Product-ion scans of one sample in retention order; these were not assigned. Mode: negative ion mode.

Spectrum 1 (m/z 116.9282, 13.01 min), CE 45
51.2787/13%
79.4088/21%
83.5233/14%
99.9265/100%
100.1389/16%
100.9266/18%
109.7824/19%

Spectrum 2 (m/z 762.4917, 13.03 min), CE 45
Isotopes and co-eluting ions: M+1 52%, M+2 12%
178.8814/3%
196.0363/6%
203.1773/6%
227.2011/12%
253.2157/8%
255.2307/32%
256.2336/11%
257.2227/12%
257.2321/6%
267.2309/8%
269.2451/22%
279.2322/5%
281.2460/100%
281.6911/4%
283.2602/10%
284.2631/5%
294.9758/4%
301.2094/8%
303.2302/4%
476.3293/4%
623.3026/6%
737.5128/4%

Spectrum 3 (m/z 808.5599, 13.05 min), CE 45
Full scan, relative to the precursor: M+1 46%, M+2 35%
100.9317/13%
152.9944/45%
253.2186/9%
283.2587/100%
283.2644/89%
284.2649/37%
303.2306/32%
305.2416/7%
333.2707/7%
399.7566/6%
500.3080/54%
500.3175/17%
501.3153/24%
502.3153/8%
502.3328/14%
503.3302/12%
519.3217/17%
530.3226/6%
590.1008/7%
603.0310/8%
725.5324/7%
754.5445/7%

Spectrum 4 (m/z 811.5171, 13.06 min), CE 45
78.9581/3%
123.1585/3%
152.9958/18%
253.2151/6%
255.2316/6%
261.8455/7%
269.2516/5%
279.2293/10%
281.2451/2%
283.2611/100%
283.7731/3%
284.2660/27%
303.2343/4%
305.2411/7%
305.2471/12%
312.3372/4%
332.1631/3%
365.3735/4%
441.2350/5%
473.1339/3%
504.3278/2%
532.3243/3%

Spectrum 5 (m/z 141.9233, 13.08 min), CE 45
70.8886/83%
80.0853/64%
97.9338/70%
99.9326/100%
101.9254/50%

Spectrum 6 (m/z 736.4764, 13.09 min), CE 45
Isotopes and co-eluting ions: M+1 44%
78.9595/5%
134.9864/4%
140.0125/10%
184.0881/3%
196.0365/10%
229.1943/5%
241.2206/7%
249.0825/3%
255.2305/100%
255.9474/3%
256.2328/24%
256.2406/8%
257.2234/3%
258.2400/4%
269.2446/5%
279.2300/29%
281.2525/3%
283.2614/7%
284.2616/5%
301.2180/9%
303.2349/4%
637.8948/3%

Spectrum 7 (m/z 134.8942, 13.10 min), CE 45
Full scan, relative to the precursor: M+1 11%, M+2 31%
99.9257/100%

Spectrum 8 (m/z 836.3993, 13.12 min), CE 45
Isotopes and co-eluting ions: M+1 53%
78.9593/19%
100.9257/8%
152.9958/28%
153.9961/8%
163.8987/15%
178.8834/8%
179.8890/12%
185.7889/6%
219.9237/13%
255.2296/100%
256.2351/13%
257.2255/7%
279.2311/11%
281.2447/25%
283.2592/98%
284.2647/36%
339.3207/6%
403.1273/19%
404.1323/7%
437.2656/7%
474.1442/7%
477.1575/8%

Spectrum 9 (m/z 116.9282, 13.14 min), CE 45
99.9262/100%
100.9271/14%
110.0960/22%
116.9277/44%

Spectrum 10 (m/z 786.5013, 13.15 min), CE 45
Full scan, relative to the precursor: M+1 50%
78.9582/4%
96.9703/3%
100.9340/3%
116.9274/2%
140.0088/5%
152.9951/19%
196.0396/3%
244.0803/3%
255.2290/30%
256.2334/3%
279.2303/84%
280.2345/12%
281.2383/4%
281.2458/21%
282.2499/3%
283.2609/100%
283.3424/3%
284.2629/21%
284.2687/8%
305.2439/5%
493.2963/3%
623.6956/3%

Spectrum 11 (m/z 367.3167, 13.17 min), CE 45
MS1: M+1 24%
64.0274/27%
86.1108/100%
150.1571/41%
175.0384/31%
317.2705/33%

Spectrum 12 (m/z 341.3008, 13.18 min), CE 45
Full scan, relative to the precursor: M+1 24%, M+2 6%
134.0584/81%
141.1147/33%
142.9935/100%
159.8830/72%
166.9964/35%
201.0360/67%
314.0712/100%

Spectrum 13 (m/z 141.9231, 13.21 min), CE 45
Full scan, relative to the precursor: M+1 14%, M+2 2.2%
54.9705/75%
68.0125/64%
72.0694/68%
128.0484/100%
132.0774/79%

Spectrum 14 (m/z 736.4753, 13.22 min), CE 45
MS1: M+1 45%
78.9591/8%
140.0115/13%
161.1320/4%
209.1502/4%
234.0906/6%
241.2147/8%
255.2307/100%
256.2335/19%
257.2173/3%
257.2245/5%
261.2486/3%
269.2432/11%
270.2458/4%
278.2805/3%
279.2296/53%
280.2301/8%
280.2410/8%
283.2028/5%
285.7898/5%
301.2114/4%
302.2227/5%
313.0785/5%

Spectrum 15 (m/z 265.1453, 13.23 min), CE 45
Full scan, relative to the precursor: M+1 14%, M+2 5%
53.9410/28%
79.9568/30%
96.9608/100%
165.0212/46%
208.7754/28%

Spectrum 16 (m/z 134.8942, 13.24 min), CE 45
51.6128/100%
57.5119/87%
99.9275/100%
120.9493/89%

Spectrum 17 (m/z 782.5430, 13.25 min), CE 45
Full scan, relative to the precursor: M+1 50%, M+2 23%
100.9336/19%
116.9270/35%
203.8600/15%
212.0152/21%
279.2322/28%
281.2432/22%
283.2600/26%
358.1417/16%
400.2010/15%
404.3416/18%
446.3015/15%
472.2800/100%
473.2834/84%
474.2846/22%
474.2964/89%
475.2971/21%
476.2967/19%
490.2891/47%
491.2924/19%
492.2924/19%
502.2943/18%
568.4543/27%

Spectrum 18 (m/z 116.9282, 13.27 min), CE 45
65.9761/15%
66.8394/14%
83.5863/16%
99.9254/100%
116.9256/14%

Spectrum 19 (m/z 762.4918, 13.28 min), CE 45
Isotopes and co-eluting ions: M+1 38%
100.9339/11%
196.0363/12%
214.0474/10%
242.2213/18%
255.2315/75%
256.2303/9%
257.2283/10%
268.2330/10%
269.2465/18%
281.2414/100%
281.2508/45%
282.2466/21%
283.2493/13%
284.2632/16%
286.2229/10%
302.2194/11%
303.2236/10%
303.2311/11%
492.3078/10%
504.3047/10%
668.3478/10%
681.5040/9%

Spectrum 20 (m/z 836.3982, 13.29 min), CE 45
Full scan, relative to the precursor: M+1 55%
78.9590/11%
148.9076/7%
152.9954/30%
162.8850/6%
165.9808/8%
179.8845/7%
181.9025/7%
204.9213/7%
234.9220/6%
255.2297/41%
279.2285/39%
281.2476/32%
283.2609/100%
284.2582/6%
284.2673/12%
285.2666/6%
329.2430/15%
355.1557/8%
403.1283/11%
427.1271/8%
576.4103/7%
627.9321/7%

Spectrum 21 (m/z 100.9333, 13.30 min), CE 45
83.9313/100%

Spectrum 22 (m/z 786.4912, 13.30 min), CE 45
78.9579/7%
111.0452/3%
152.9950/20%
195.0033/2%
210.1107/3%
228.0510/3%
255.2261/10%
255.2333/12%
279.2302/42%
280.2295/8%
281.2444/16%
283.2394/3%
283.2604/100%
284.2648/27%
303.2310/5%
305.2511/2%
305.8824/3%
314.1651/2%
337.0729/3%
375.2248/3%
437.2584/3%
514.1912/3%

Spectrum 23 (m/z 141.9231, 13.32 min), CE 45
97.9334/100%
99.9256/92%
114.9714/46%
120.9331/38%
134.0857/38%
136.0624/38%
138.9686/49%

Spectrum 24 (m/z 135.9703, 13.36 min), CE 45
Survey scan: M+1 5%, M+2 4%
99.9282/100%

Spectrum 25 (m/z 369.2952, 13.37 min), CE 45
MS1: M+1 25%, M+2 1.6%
54.9439/62%
77.0388/62%
79.9579/92%
132.0578/62%
164.9932/79%
172.0896/88%
199.0076/100%

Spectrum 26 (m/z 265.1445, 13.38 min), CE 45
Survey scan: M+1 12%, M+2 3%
61.0752/3%
79.9562/30%
95.9511/11%
96.9598/100%
98.9637/3%
99.0962/3%

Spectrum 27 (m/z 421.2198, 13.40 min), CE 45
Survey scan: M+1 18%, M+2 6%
52.9110/6%
69.9310/8%
71.0709/6%
79.9585/9%
80.9643/100%
80.9672/87%
88.9720/6%
95.9524/7%
100.9345/8%
127.1123/11%
152.9957/9%
155.1434/9%
159.0438/7%
167.0868/20%
177.1666/6%
195.7735/8%
202.0179/9%
217.1226/8%
259.0406/6%
267.0978/5%
277.3213/6%
351.7522/8%

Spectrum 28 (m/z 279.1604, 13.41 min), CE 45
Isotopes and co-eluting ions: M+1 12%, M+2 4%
79.9566/11%
79.9617/3%
80.1123/2%
95.9520/12%
96.9596/100%
97.0939/3%
97.9487/2%
98.1270/2%
98.9558/12%
98.9654/2%
99.1386/2%
100.0393/3%
119.0519/6%
149.0615/2%
179.0374/2%
183.0086/1%
197.0240/2%

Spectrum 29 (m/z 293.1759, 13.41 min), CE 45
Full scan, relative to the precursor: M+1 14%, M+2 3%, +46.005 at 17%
79.9576/30%
80.9570/3%
89.0399/1%
93.0341/1%
93.9706/1%
94.9884/2%
95.9516/7%
96.9601/100%
97.0918/1%
98.9558/8%
98.9643/1%
99.9263/2%
100.9271/1%
106.9816/3%
119.0496/22%
133.0659/3%
136.9899/2%
159.8911/10%
170.0046/4%
176.8929/4%
183.0114/39%
195.0107/2%

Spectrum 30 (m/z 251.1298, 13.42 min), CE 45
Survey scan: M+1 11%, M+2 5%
99.9254/100%
114.9352/30%
134.8933/21%
135.8950/23%

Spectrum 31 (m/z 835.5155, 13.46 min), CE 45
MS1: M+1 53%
78.9587/10%
96.9692/3%
152.9951/32%
222.9992/8%
241.0100/35%
242.0135/3%
253.2146/4%
255.2306/100%
256.2345/18%
259.0182/4%
279.2309/9%
280.2330/4%
281.2458/83%
282.2492/18%
283.2612/69%
284.2646/15%
297.0351/4%
329.2420/4%
331.2565/2%
391.2186/4%
553.2640/3%
554.2738/3%

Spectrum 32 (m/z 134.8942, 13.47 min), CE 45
62.4687/100%

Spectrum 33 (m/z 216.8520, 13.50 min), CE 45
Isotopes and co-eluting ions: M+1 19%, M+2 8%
68.1480/37%
70.1616/59%
72.5688/100%
88.1985/33%
100.9275/33%
110.9993/39%
196.7035/59%

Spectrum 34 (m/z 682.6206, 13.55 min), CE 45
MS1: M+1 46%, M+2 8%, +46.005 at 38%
78.9591/9%
116.9283/11%
152.9959/13%
206.8956/37%
207.8972/11%
225.2204/10%
240.1135/9%
255.2317/42%
256.2319/9%
267.2299/17%
280.2594/8%
281.2413/10%
335.3238/7%
337.3436/100%
338.3473/11%
365.3362/11%
378.3701/13%
383.3460/12%
496.2627/19%
497.2675/7%
616.2089/7%
617.2128/7%

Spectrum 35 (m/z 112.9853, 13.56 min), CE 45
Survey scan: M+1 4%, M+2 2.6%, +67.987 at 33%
99.9269/100%

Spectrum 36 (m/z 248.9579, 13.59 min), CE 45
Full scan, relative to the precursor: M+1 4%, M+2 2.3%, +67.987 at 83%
57.0644/43%
57.9629/33%
70.9203/23%
101.8796/25%
103.9557/25%
109.0076/22%
121.0857/38%
126.0953/22%
134.8732/32%
148.0898/100%
167.8227/26%
183.8195/22%
192.2050/42%
193.2398/29%
195.0462/35%
202.1372/28%
205.7578/26%
209.1346/30%
218.0514/57%
221.2622/59%
227.2228/30%
244.1337/26%

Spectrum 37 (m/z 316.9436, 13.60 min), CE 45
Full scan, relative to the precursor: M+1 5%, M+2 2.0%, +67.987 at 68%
99.9221/52%
100.9345/55%
196.0540/74%
199.0385/61%
206.8688/48%
208.8633/100%
256.8680/68%

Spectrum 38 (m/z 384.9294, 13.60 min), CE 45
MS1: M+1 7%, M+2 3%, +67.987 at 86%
99.9252/38%
114.9353/64%
116.9278/36%
133.0629/46%
138.9120/54%
152.9970/46%
201.0866/38%
207.1381/69%
207.8595/56%
261.1138/67%
281.0786/44%
283.0902/100%
305.3264/44%
369.7969/38%

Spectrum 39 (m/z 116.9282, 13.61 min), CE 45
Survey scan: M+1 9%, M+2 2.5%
99.9257/100%
113.5316/33%

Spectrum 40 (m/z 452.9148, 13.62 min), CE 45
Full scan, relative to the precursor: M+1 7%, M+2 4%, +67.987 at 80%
86.9777/56%
112.9845/81%
112.9884/96%
114.9329/39%
115.9219/41%
116.9286/58%
138.9074/100%
138.9119/85%
143.0871/79%
145.8979/64%
146.0728/47%
148.8966/41%
157.9209/67%
184.8766/88%
192.8738/43%
242.0597/67%
261.1644/60%
279.2051/41%
313.8476/82%
327.8058/52%
349.8214/43%
389.7612/43%

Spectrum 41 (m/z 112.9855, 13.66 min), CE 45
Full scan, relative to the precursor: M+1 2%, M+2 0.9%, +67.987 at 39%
51.0473/35%
64.9552/67%
66.0925/35%
94.9586/53%
101.9781/43%
106.8967/52%
106.9284/100%

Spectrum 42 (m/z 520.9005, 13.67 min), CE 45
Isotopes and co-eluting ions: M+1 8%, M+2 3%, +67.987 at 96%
84.9902/7%
89.0472/3%
92.9027/3%
112.9851/100%
113.9872/4%
116.9622/6%
145.9297/3%
163.9549/5%
164.9255/3%
177.0878/3%
178.9318/15%
189.1078/4%
203.1069/4%
226.1521/4%
227.8815/3%
230.8474/3%
232.9400/5%
247.8334/3%
247.8486/4%
249.0374/4%
262.7983/4%
280.8145/3%

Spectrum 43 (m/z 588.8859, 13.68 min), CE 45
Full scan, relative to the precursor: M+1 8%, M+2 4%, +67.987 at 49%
78.9583/4%
112.9854/100%
142.8378/4%
146.9388/4%
156.1987/3%
158.1188/4%
166.9390/3%
174.9556/4%
180.9252/5%
181.8807/3%
184.9503/8%
225.0199/3%
234.9201/7%
241.2287/4%
272.8213/3%
278.8593/3%
320.8330/3%
351.8289/4%
434.7986/4%
442.9688/8%
478.1641/3%
580.9969/4%

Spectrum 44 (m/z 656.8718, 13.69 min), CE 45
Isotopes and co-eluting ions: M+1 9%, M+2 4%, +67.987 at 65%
100.9338/2%
112.9856/100%
113.9919/2%
134.0249/4%
152.9956/2%
166.9388/3%
174.9790/2%
178.9312/7%
180.9664/2%
180.9722/2%
184.9511/5%
204.0695/2%
240.1724/2%
246.9209/3%
250.9177/2%
278.8598/2%
295.2145/2%
300.8065/4%
314.8710/2%
385.1838/2%
385.8260/2%
418.8427/3%

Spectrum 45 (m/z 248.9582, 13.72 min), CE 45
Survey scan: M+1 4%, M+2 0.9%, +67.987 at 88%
57.0744/71%
66.0131/53%
79.8978/84%
83.8967/98%
86.9000/65%
99.8823/33%
100.1113/33%
126.9847/100%
157.1427/31%
166.0888/31%
202.1371/53%
203.2082/39%
216.0058/43%
221.0607/31%
221.8741/61%
245.1119/59%

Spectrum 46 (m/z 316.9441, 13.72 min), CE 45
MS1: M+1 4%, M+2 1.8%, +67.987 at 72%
133.0694/100%

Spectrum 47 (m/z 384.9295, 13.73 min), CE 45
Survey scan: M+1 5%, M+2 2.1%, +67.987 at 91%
50.9489/39%
112.9882/100%
116.9207/49%
118.9318/41%
207.8571/76%
225.8706/37%

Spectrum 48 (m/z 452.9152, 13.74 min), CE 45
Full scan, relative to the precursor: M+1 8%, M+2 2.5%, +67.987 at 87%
97.9311/8%
100.0409/14%
112.9864/100%
114.1259/12%
116.9267/6%
130.9644/5%
147.8919/14%
166.9389/11%
178.9310/21%
184.8642/5%
184.9018/13%
184.9508/6%
218.1160/7%
228.8881/7%
242.8420/8%
333.1100/5%

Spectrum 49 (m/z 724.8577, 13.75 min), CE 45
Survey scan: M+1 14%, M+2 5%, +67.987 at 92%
112.9861/100%
132.0874/3%
185.1873/3%
248.9154/6%
252.9330/11%
253.9362/7%
262.8220/3%
268.8930/6%
271.8687/3%
283.2588/3%
284.8571/4%
285.8687/4%
300.8049/3%
304.9127/4%
329.2408/3%
330.8333/3%
337.8846/5%
343.9022/4%
352.1508/3%
410.8103/4%
483.9842/3%
656.6171/4%

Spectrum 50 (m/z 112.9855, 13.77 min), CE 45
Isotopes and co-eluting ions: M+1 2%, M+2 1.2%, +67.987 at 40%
70.9398/100%
80.8852/42%
99.9240/51%
103.0280/32%
105.0657/83%

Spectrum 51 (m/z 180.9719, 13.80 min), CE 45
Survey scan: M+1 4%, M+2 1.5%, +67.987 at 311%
84.5137/100%
101.3470/78%

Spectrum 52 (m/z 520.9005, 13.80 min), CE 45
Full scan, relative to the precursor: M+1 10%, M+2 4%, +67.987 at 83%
102.9698/33%
112.9829/100%
121.9286/48%
130.9670/53%
136.9319/67%
146.9588/46%
148.8999/38%
156.9085/52%
160.9242/35%
161.9213/37%
162.9159/35%
163.9603/40%
164.9610/69%
180.9296/35%
185.0416/56%
190.2431/52%
193.0541/44%
206.8989/60%
279.0461/50%
298.8604/37%
392.0608/40%
392.7627/44%

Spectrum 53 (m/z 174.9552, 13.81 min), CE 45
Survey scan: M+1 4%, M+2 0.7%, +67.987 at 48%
65.7001/100%

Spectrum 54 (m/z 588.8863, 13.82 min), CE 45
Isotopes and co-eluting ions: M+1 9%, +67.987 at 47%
84.9902/41%
112.9839/100%
112.9889/31%
113.9902/30%
164.9142/34%
164.9547/33%
180.9153/55%
180.9310/41%
182.9254/46%
194.0888/34%
236.8826/33%
257.8190/35%
257.9092/35%
270.8900/33%
286.8488/49%
299.8185/55%
314.3359/36%
322.8536/29%
334.7322/31%
349.8013/41%
389.0519/34%
441.6771/30%

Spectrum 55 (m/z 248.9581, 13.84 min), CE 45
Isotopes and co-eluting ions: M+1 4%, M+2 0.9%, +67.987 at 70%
76.0655/55%
85.0540/32%
100.9597/45%
103.0732/53%
109.0768/32%
119.0683/32%
149.1898/49%
156.0382/36%
159.8914/100%
161.8823/32%
208.1007/30%
218.2646/32%

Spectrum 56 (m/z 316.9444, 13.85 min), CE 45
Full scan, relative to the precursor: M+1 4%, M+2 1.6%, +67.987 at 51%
99.9261/33%
102.9646/44%
131.0392/100%
136.9225/32%
143.8967/36%
144.9805/40%
195.0648/70%
207.8552/62%
208.8662/56%
218.1729/38%
228.8566/48%
271.8659/36%
283.8291/30%

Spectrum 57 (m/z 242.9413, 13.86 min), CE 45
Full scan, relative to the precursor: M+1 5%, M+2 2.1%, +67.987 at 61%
82.0408/100%
125.6411/75%
134.9267/95%
137.1963/90%
147.8945/80%

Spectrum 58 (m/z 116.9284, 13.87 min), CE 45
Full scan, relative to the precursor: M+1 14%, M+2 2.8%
99.9261/100%

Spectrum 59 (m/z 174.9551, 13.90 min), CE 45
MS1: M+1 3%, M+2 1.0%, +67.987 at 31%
64.0471/53%
68.0100/72%
144.8736/47%
153.8629/100%

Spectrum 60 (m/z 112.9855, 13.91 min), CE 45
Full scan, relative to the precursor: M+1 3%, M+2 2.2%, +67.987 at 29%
99.9256/100%

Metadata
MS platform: Waters SYNAPT G2-S
